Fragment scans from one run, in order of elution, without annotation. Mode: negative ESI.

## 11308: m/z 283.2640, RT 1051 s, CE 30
59.0127;1,
201.0249;1,
283.2640;100

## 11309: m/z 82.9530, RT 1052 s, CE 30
66.9581;4,
82.9531;100

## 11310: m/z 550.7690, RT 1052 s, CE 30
226.8938;3,
274.8809;9,
532.7584;51,
550.7691;100

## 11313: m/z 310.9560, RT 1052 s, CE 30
274.8808;100,
292.8913;56

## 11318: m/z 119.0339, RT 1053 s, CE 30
61.9870;100,
62.9943;78,
90.8754;81,
101.0221;81

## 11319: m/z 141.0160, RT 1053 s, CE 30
59.0127;100,
61.5821;11,
75.4957;14,
80.4561;11,
89.5296;11,
93.3460;12,
96.1409;12,
96.5945;13,
100.8778;12,
116.4134;11,
126.2548;12,
132.3397;12

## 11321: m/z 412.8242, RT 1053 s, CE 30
82.9531;2,
370.8677;1,
412.8248;100

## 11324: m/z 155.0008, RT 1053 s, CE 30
59.0127;100

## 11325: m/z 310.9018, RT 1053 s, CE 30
274.8809;100,
292.8914;55

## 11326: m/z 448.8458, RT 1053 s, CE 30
412.8247;100

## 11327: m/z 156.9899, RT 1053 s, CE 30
59.0128;100,
61.0170;7

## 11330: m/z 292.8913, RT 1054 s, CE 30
232.9243;19,
274.8807;100,
292.8913;25

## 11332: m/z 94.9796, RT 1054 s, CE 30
76.9689;100,
94.9796;26

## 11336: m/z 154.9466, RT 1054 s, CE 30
59.0127;100,
154.9465;26

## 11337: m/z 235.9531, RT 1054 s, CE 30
61.9873;100,
217.9093;4

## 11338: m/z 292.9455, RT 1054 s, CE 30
232.9245;19,
274.8809;100

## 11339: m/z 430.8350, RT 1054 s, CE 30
412.8249;100

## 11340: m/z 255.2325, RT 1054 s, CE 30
154.9466;14,
172.9572;15,
176.9287;1,
194.9393;2,
236.9375;1,
255.2329;100

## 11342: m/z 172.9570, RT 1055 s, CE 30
154.9465;100,
172.9572;13

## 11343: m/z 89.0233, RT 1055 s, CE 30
71.0128;2,
87.0076;2,
89.0234;100

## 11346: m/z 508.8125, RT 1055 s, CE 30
412.8247;5,
490.8017;44,
508.8124;100

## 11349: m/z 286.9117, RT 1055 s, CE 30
232.9244;100

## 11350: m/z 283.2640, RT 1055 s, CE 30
201.0247;1,
283.2641;100

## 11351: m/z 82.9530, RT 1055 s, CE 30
66.9581;4,
82.9531;100

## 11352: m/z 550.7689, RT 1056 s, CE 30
226.8996;3,
274.8807;9,
508.8104;3,
532.7584;52,
550.7691;100

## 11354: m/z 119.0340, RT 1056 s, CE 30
59.9483;85,
72.0467;100,
92.9555;87,
107.0274;88

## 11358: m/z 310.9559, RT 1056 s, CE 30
274.8807;100,
292.8913;54

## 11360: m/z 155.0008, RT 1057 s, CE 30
59.0127;100

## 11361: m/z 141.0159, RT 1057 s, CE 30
50.0811;22,
56.0446;22,
59.0128;100,
82.9689;26,
128.9150;23

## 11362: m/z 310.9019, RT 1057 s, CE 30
274.8808;100,
292.8913;56

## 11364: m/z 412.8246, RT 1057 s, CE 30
82.9530;2,
370.8678;1,
395.8204;1,
412.8246;100

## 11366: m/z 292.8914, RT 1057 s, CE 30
232.9243;20,
274.8808;100,
292.8914;24

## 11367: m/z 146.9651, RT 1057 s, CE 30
56.3014;8,
61.9873;100,
63.5279;9,
63.6774;9,
83.2568;8,
92.4811;8,
104.2559;8,
107.2921;9,
108.2215;8,
113.0515;7

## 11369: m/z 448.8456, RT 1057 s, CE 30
412.8248;100

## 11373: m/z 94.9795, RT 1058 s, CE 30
76.9690;100,
94.9796;26

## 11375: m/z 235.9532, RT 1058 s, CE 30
61.9872;100

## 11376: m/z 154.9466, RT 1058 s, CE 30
59.0127;100,
154.9465;25

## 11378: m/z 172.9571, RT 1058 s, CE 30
154.9465;100,
172.9571;14

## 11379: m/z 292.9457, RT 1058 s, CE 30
232.9243;19,
274.8808;100

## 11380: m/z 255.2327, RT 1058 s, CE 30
154.9465;15,
172.9572;16,
176.9288;1,
194.9393;2,
236.9373;1,
255.2327;100

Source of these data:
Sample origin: Mus musculus
MS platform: Thermo Q Exactive HF-X Orbitrap
Study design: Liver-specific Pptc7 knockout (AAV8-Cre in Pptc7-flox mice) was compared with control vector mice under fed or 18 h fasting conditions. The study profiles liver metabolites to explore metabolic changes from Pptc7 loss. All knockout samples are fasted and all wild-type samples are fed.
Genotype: wild type
Material: Liver
Method: HILIC negative mode
Extract: acetonitrile/methanol/water 4/4/2
Treatment: fed (control)
Study: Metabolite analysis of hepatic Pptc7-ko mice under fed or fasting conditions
